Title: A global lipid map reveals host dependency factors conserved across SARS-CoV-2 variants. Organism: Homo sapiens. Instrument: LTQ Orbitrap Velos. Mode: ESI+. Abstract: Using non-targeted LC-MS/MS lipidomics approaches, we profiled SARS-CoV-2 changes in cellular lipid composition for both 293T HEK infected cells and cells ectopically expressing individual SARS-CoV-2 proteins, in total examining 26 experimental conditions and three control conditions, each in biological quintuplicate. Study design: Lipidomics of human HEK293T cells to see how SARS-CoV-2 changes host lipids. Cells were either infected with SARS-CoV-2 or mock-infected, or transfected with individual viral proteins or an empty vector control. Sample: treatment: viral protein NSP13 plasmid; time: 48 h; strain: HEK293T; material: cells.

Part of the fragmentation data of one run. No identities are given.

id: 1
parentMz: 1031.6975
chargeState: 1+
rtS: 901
masses: [529.424, 707.222, 819.615, 879.625, 904.953, 949.425, 971.601, 993.618, 995.551, 1013.976]
heights: [52, 26, 100, 37, 39, 57, 49, 50, 33, 73]

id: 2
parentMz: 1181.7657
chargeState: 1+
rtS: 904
masses: [366.992, 817.665, 855.699, 903.702, 916.432, 1037.465, 1095.320, 1121.740, 1149.001, 1149.788]
heights: [55, 47, 72, 100, 74, 50, 59, 77, 51, 48]

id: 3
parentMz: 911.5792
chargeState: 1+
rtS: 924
masses: [628.865, 647.555, 648.672, 649.565, 650.506, 651.542, 791.736, 826.540, 851.494, 893.836]
heights: [16, 11, 28, 73, 35, 100, 13, 40, 19, 29]

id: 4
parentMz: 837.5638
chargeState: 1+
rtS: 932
masses: [651.682, 652.600, 743.671, 776.656, 777.615, 778.523, 779.550, 794.420, 807.677, 819.889]
heights: [11, 100, 3, 7, 9, 8, 5, 4, 3, 6]

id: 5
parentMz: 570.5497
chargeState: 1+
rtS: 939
masses: [123.055, 135.072, 137.173, 149.083, 225.145, 254.269, 271.234, 272.280, 328.313, 496.536]
heights: [5, 10, 5, 5, 45, 21, 7, 100, 9, 10]

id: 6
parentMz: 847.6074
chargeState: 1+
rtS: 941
masses: [459.264, 509.200, 587.476, 604.684, 746.562, 787.276, 788.456, 789.504, 828.898, 829.649]
heights: [30, 100, 26, 21, 21, 36, 43, 36, 21, 20]

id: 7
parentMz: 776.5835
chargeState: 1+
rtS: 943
masses: [184.012, 504.351, 522.333, 593.499, 717.397, 758.620]
heights: [37, 46, 100, 3, 13, 6]

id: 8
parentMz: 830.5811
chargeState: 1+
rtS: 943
masses: [184.004, 541.227, 570.661, 571.718, 645.625, 743.555, 748.846, 771.528, 812.694, 822.133]
heights: [9, 10, 35, 19, 12, 100, 10, 16, 21, 11]

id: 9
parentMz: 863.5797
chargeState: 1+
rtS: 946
masses: [429.223, 527.183, 628.690, 678.493, 701.426, 789.472, 803.703, 807.574, 845.781, 846.647]
heights: [19, 26, 21, 61, 28, 20, 41, 100, 79, 32]

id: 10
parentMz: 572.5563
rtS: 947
masses: [149.091, 225.204, 226.182, 254.300, 255.272, 272.329, 273.299, 274.296, 329.329, 498.603]
heights: [9, 47, 42, 21, 24, 89, 100, 26, 13, 16]

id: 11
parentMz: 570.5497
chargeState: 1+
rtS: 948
masses: [121.002, 123.153, 135.057, 149.075, 151.127, 225.152, 254.259, 272.306, 328.348, 496.539]
heights: [6, 6, 10, 6, 5, 50, 21, 100, 13, 9]

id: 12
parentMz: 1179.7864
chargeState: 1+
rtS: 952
masses: [483.003, 658.764, 825.369, 874.594, 877.600, 913.789, 947.710, 1097.574, 1119.879, 1179.770]
heights: [27, 20, 49, 36, 23, 23, 20, 23, 23, 100]
